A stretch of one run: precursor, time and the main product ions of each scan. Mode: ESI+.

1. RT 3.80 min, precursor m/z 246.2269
	88.0443 49
	121.0130 67
	129.0472 40
	139.0261 81
	142.0464 44
	153.0528 32
	161.0810 33
	168.0372 47
	169.0430 62
	211.0571 999
	212.0619 107
	228.2135 73
	229.0695 59
	246.2270 165

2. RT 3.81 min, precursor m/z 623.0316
	289.9303 52
	331.9435 80
	351.9481 67
	393.9627 199
	413.9702 103
	415.9670 103
	455.9831 176
	457.9775 46
	475.9903 170
	477.9834 288
	540.0026 796
	541.0060 88
	558.0151 311
	623.0317 999

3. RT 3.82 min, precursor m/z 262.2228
	88.0454 232
	148.9922 43
	165.9925 42
	214.1980 999
	215.2059 88
	218.9207 49
	262.2236 155

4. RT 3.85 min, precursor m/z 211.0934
	128.0369 264
	129.0443 133
	141.0466 232
	142.0533 360
	152.0397 189
	153.0466 999
	155.0622 518
	167.0635 478
	168.0719 352
	169.0435 127
	181.0434 169
	195.0612 248
	196.0683 135
	211.0931 181

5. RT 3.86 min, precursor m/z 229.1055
	128.0361 245
	129.0440 158
	141.0455 245
	142.0534 482
	143.0610 264
	153.0468 737
	155.0624 722
	167.0633 427
	168.0713 735
	169.0426 143
	183.0963 187
	195.0616 178
	196.0682 159
	211.0930 999

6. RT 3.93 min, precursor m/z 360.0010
	183.0945 37
	186.1626 37
	206.0785 60
	220.0934 80
	221.1026 215
	222.1075 46
	312.1631 200
	313.1649 52
	358.1703 999

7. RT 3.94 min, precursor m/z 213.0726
	115.0263 53
	127.0286 50
	128.0362 875
	129.0413 63
	141.0456 381
	142.0535 243
	143.0603 330
	145.0402 55
	152.0395 54
	155.0360 86
	169.0434 312
	171.0590 453
	185.0731 51
	213.0728 999

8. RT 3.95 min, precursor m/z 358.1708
	155.0599 55
	158.0639 46
	168.0573 125
	179.0633 82
	183.0982 157
	206.0774 152
	207.0846 66
	210.1111 43
	220.0943 237
	221.1030 493
	222.1060 132
	312.1625 502
	313.1598 66
	358.1701 999

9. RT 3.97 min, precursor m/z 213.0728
	115.0263 67
	128.0366 999
	129.0412 101
	141.0455 409
	142.0524 293
	143.0613 224
	145.0408 58
	155.0361 103
	169.0449 219
	170.0518 60
	171.0597 280
	172.0627 73
	193.0556 56
	213.0733 565

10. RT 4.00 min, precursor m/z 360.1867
	143.0621 52
	167.0643 49
	168.0589 41
	180.0598 116
	181.0691 80
	185.1115 85
	194.0785 44
	208.0940 191
	223.1186 228
	224.1227 54
	271.1219 47
	314.1779 351
	315.1813 82
	360.1864 999

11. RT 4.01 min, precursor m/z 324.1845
	143.0619 91
	168.0607 95
	180.0586 70
	185.1124 282
	196.0938 146
	208.0943 220
	212.1257 128
	223.1177 96
	236.1242 80
	278.1755 70
	280.1916 999
	281.1962 124
	311.1763 67
	324.1845 193

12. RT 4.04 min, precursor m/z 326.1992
	143.0617 92
	168.0585 65
	182.0747 54
	185.1123 100
	194.0765 81
	196.0925 91
	197.1127 58
	222.1113 52
	224.1251 40
	238.1430 73
	239.1456 36
	280.1918 476
	281.1982 94
	326.1999 999

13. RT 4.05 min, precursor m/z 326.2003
	143.0616 96
	168.0593 67
	182.0752 73
	185.1108 112
	194.0775 104
	196.0919 164
	197.1125 108
	222.1092 73
	223.1170 42
	224.1253 73
	238.1420 179
	280.1924 641
	281.1941 76
	326.1994 999

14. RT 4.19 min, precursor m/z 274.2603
	70.0330 33
	88.0456 66
	102.0635 28
	106.0583 83
	212.2191 9
	230.2307 25
	256.2484 163
	257.2508 29
	274.2601 999

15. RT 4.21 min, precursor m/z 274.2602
	70.0311 13
	88.0458 115
	102.0639 54
	106.0579 109
	212.2204 19
	230.2301 46
	256.2492 230
	257.2516 37
	274.2600 999

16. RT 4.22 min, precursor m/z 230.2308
	119.0591 59
	128.0336 35
	141.0484 62
	152.9627 33
	168.0675 32
	182.0763 34
	212.2184 208
	230.2309 999

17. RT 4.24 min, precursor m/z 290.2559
	88.0457 171
	118.0599 75
	122.0551 31
	242.2316 999
	243.2349 146
	272.2457 42
	290.2549 377

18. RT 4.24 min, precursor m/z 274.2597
	70.0338 28
	88.0452 80
	106.0587 89
	133.0800 31
	159.0553 30
	212.2175 29
	256.2488 191
	257.2545 36
	274.2592 999

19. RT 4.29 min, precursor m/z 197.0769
	128.0361 78
	129.0426 38
	141.0463 47
	152.0381 117
	153.0467 999
	154.0538 531
	155.0375 32
	155.0610 212
	169.0792 404
	170.0830 31
	181.0439 43
	182.0513 32
	197.0762 603

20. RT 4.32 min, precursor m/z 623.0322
	289.9304 60
	331.9441 114
	351.9460 61
	353.9487 59
	393.9633 173
	413.9689 135
	415.9645 106
	455.9795 164
	475.9891 215
	477.9843 338
	540.0035 867
	541.0084 118
	558.0146 278
	623.0314 999

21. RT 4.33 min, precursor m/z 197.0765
	98.0309 137
	128.0380 80
	130.9759 47
	140.0411 46
	152.0396 120
	153.0460 999
	154.0544 623
	155.0623 201
	156.9391 72
	169.0817 186
	197.0759 509

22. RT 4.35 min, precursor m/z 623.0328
	289.9304 58
	331.9430 77
	351.9512 63
	393.9630 196
	413.9685 129
	415.9651 94
	455.9826 170
	457.9778 65
	475.9886 164
	477.9853 277
	540.0039 872
	541.0071 84
	558.0153 276
	623.0311 999

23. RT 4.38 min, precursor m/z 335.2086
	123.0554 66
	186.0844 53
	232.0647 49
	265.0673 56
	333.1584 58
	333.1956 171
	335.2082 999

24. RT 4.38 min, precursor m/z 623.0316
	289.9304 41
	331.9430 97
	351.9517 51
	393.9630 136
	413.9685 103
	415.9663 107
	455.9844 152
	457.9768 42
	475.9893 159
	477.9849 283
	540.0032 811
	541.0035 91
	558.0151 296
	623.0316 999

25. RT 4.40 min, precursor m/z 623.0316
	289.9333 58
	331.9429 100
	351.9495 75
	393.9633 184
	413.9696 109
	415.9665 112
	455.9823 143
	457.9817 65
	475.9882 214
	477.9865 299
	540.0032 935
	541.0085 97
	558.0145 309
	623.0323 999

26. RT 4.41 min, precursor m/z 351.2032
	211.0756 119
	212.0751 19
	225.0643 26
	230.1237 22
	232.1086 19
	235.0962 22
	245.0541 55
	263.0720 20
	349.1711 22
	349.2282 22
	351.2035 999

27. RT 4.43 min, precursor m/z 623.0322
	269.9241 49
	331.9438 113
	351.9478 65
	393.9622 159
	413.9702 120
	415.9670 125
	455.9821 136
	457.9745 48
	475.9886 169
	477.9848 339
	540.0043 844
	541.0066 82
	558.0161 285
	623.0311 999

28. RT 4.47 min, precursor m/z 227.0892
	128.0364 770
	141.0456 386
	142.0533 384
	143.0612 410
	152.0389 190
	153.0467 747
	155.0624 904
	165.0481 937
	166.0554 999
	167.0632 725
	168.0708 463
	181.0799 498
	182.0886 195
	209.0778 890

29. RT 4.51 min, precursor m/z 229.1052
	128.0365 999
	129.0407 110
	141.0460 167
	142.0539 109
	143.0613 465
	145.0417 110
	155.0369 112
	168.0709 162
	169.0430 482
	169.0786 178
	186.0466 83
	187.0547 182
	196.0681 173
	211.0934 448

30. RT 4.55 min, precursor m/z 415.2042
	91.0237 36
	107.0581 101
	108.0616 41
	119.0588 999
	120.0610 113
	133.0403 35
	135.0553 159
	136.0577 44
	353.1888 41

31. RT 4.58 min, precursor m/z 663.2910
	154.9886 233
	173.0037 65
	229.0310 97
	234.9625 76
	247.0717 40
	335.2122 124
	336.2156 47
	337.2628 999
	338.2665 203
	351.1758 39
	353.2180 54
	369.1849 126
	387.2043 47
	622.0317 64

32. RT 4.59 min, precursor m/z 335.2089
	81.0391 34
	133.0727 27
	156.0744 28
	176.1255 39
	333.1606 38
	333.1911 28
	335.2083 999

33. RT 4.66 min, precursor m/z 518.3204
	86.0664 48
	95.0556 99
	104.0789 251
	109.0722 68
	123.0892 35
	124.9745 48
	133.0767 44
	135.0934 45
	184.0533 917
	185.0539 62
	337.2630 999
	338.2691 137
	350.2592 53
	518.3187 110

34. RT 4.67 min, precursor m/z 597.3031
	81.0399 34
	95.0568 54
	98.9554 53
	109.0732 45
	121.0752 36
	154.9874 156
	172.9992 44
	245.2092 38
	261.0225 51
	263.2215 65
	335.0640 35
	337.2632 999
	338.2665 251

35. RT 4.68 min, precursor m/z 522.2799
	95.0560 108
	97.0733 37
	161.1111 32
	173.0004 41
	175.1267 33
	184.0535 98
	263.2203 35
	337.2622 999
	338.2668 310

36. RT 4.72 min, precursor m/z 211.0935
	128.0365 617
	129.0424 112
	141.0455 256
	142.0531 332
	143.0613 454
	152.0386 167
	153.0469 999
	154.0523 157
	155.0623 692
	165.0480 115
	167.0635 647
	168.0712 665
	183.0961 114
	211.0934 519

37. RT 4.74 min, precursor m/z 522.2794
	88.0095 79
	95.0564 50
	98.9555 89
	106.0217 48
	109.0736 40
	154.9874 157
	172.9995 164
	245.2109 39
	263.2222 114
	337.2631 999
	338.2662 265
	350.2590 133
	351.2619 36

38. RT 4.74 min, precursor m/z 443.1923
	161.0856 41
	233.0772 999
	234.0790 194
	235.0912 175
	248.0809 125
	251.0896 131
	253.1022 31
	257.0858 56

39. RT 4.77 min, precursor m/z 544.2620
	120.9394 114
	146.9587 188
	207.9795 232
	333.1902 400
	333.2260 155
	335.2058 135
	337.2635 478
	439.2177 155
	440.2204 109
	457.2278 999
	458.2318 210
	483.2426 240
	542.3173 133
	544.2635 207

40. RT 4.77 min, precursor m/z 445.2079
	235.0926 999
	236.0960 103
	250.0968 146
	253.1057 115
	259.1016 82

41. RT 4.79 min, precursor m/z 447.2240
	86.0652 32
	130.9741 35
	137.0199 45
	210.9539 38
	217.0983 33
	230.1075 35
	233.0732 108
	234.0808 36
	235.0918 999
	236.0965 251
	253.1054 158
	254.1085 35
	265.1230 45
	319.1918 48

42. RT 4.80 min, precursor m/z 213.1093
	128.0365 999
	129.0423 152
	141.0452 207
	142.0529 218
	143.0614 594
	153.0468 199
	154.0541 149
	155.0372 152
	155.0624 426
	169.0790 237
	171.0590 279
	197.0757 152
	198.0839 236
	213.1091 518

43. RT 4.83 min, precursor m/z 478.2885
	81.0388 34
	95.0554 92
	109.0733 68
	121.0736 55
	133.0766 34
	154.9873 51
	172.9983 57
	263.2216 43
	306.2661 231
	307.2721 53
	337.2624 999
	338.2651 177
	339.2716 38
	459.1801 61

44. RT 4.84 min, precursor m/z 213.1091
	128.0366 999
	129.0425 168
	141.0460 196
	142.0533 276
	143.0614 619
	153.0465 318
	154.0528 154
	155.0625 446
	169.0793 208
	171.0587 288
	183.0598 147
	197.0763 175
	198.0838 226
	213.1093 593

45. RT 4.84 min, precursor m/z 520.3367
	86.0664 37
	104.0789 220
	124.9742 53
	184.0530 999
	185.0566 61
	502.3257 53
	520.3363 204

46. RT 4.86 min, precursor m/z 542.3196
	86.0665 69
	104.0790 375
	146.9579 211
	184.0522 40
	337.2634 128
	338.2675 41
	439.2138 34
	483.2433 999
	484.2456 283
	485.2502 58
	542.3218 118

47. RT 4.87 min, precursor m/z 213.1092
	128.0366 999
	129.0423 154
	141.0458 234
	142.0535 202
	143.0610 674
	153.0470 269
	154.0536 135
	155.0621 485
	167.0632 165
	169.0432 137
	169.0790 276
	171.0587 326
	198.0852 223
	213.1089 523

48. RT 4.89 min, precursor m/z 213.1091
	128.0365 999
	129.0423 220
	141.0461 268
	142.0536 297
	143.0610 659
	153.0465 299
	155.0379 142
	155.0626 455
	167.0636 209
	169.0795 236
	171.0590 298
	197.0761 164
	198.0844 240
	213.1089 588

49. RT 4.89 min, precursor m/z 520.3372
	86.0655 42
	104.0787 176
	124.9737 72
	184.0527 999
	185.0561 77
	337.2617 70
	502.3214 38
	520.3355 140

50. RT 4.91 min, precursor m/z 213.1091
	128.0364 999
	129.0439 176
	141.0456 233
	142.0530 239
	143.0615 598
	153.0458 254
	154.0540 135
	155.0619 450
	167.0641 163
	169.0794 250
	171.0593 255
	197.0771 158
	198.0846 212
	213.1093 486

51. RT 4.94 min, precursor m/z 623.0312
	289.9308 80
	331.9450 69
	351.9489 79
	393.9638 195
	413.9687 141
	415.9646 86
	455.9826 197
	457.9781 64
	475.9893 222
	477.9836 339
	540.0042 813
	541.0051 93
	558.0146 304
	623.0322 999

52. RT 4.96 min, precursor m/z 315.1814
	79.0233 130
	81.0397 648
	93.0408 344
	95.0562 999
	96.0627 135
	109.0742 236
	121.0748 186
	131.0598 243
	133.0770 204
	135.0925 458
	149.1093 143
	173.1098 179
	261.2035 138
	279.2193 144

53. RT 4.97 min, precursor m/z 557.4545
	95.0555 78
	109.0726 71
	119.0587 118
	121.0747 71
	135.0910 65
	161.1103 114
	175.1274 112
	265.2028 73
	279.2184 66
	317.2366 92
	375.3176 91
	387.3150 66
	539.4417 65
	557.4551 999

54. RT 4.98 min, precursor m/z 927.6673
	197.9148 46
	317.1667 132
	335.1785 853
	336.1827 237
	337.1720 71
	337.2554 82
	341.1948 174
	353.1918 999
	354.1940 192
	371.1974 68
	521.2291 56
	613.4098 54
	631.4205 272
	632.4210 99

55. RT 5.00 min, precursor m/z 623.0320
	289.9321 47
	331.9431 102
	351.9489 54
	393.9654 166
	413.9713 80
	415.9652 112
	455.9830 159
	457.9765 60
	475.9893 139
	477.9858 266
	540.0050 780
	541.0042 103
	558.0145 276
	623.0321 999

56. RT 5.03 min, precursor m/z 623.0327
	289.9306 43
	331.9451 65
	351.9507 44
	393.9643 154
	413.9684 81
	415.9664 107
	455.9823 168
	475.9908 152
	477.9840 268
	540.0036 755
	541.0060 105
	558.0142 234
	623.0318 999

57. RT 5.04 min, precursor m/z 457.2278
	95.0558 66
	109.0746 70
	120.9410 145
	194.9827 312
	317.1669 147
	335.1771 254
	336.1808 95
	337.2625 603
	338.2655 167
	353.1927 176
	377.2573 124
	430.2865 67
	439.2139 143
	457.2281 999

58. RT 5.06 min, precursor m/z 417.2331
	81.0391 139
	95.0564 228
	98.9560 500
	109.0732 183
	119.0588 74
	121.0749 91
	123.0901 92
	133.0750 105
	149.1084 70
	154.9871 999
	161.1099 84
	163.1260 76
	245.2122 157
	263.2222 232

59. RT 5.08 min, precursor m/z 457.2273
	95.0554 37
	120.9394 135
	121.0748 50
	135.0927 38
	176.9706 50
	194.9841 369
	337.2621 606
	338.2661 140
	359.2468 43
	377.2576 140
	378.2603 55
	439.2139 149
	440.2232 51
	457.2267 999

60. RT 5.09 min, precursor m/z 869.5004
	98.9559 35
	109.0728 33
	154.9880 443
	161.1081 33
	172.9994 105
	245.2116 181
	246.2157 50
	263.2226 492
	264.2257 76
	337.2638 999
	338.2674 261
	339.2756 42
	417.2332 91
	457.2258 33

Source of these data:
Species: Lactarius rubrilacteus
MS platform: impact HD
Extract: methanol
Material: mushroom fruiting body tissue
Setting: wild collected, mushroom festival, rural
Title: Mount Pisgah Mushrooms 2019 Samples
Accession: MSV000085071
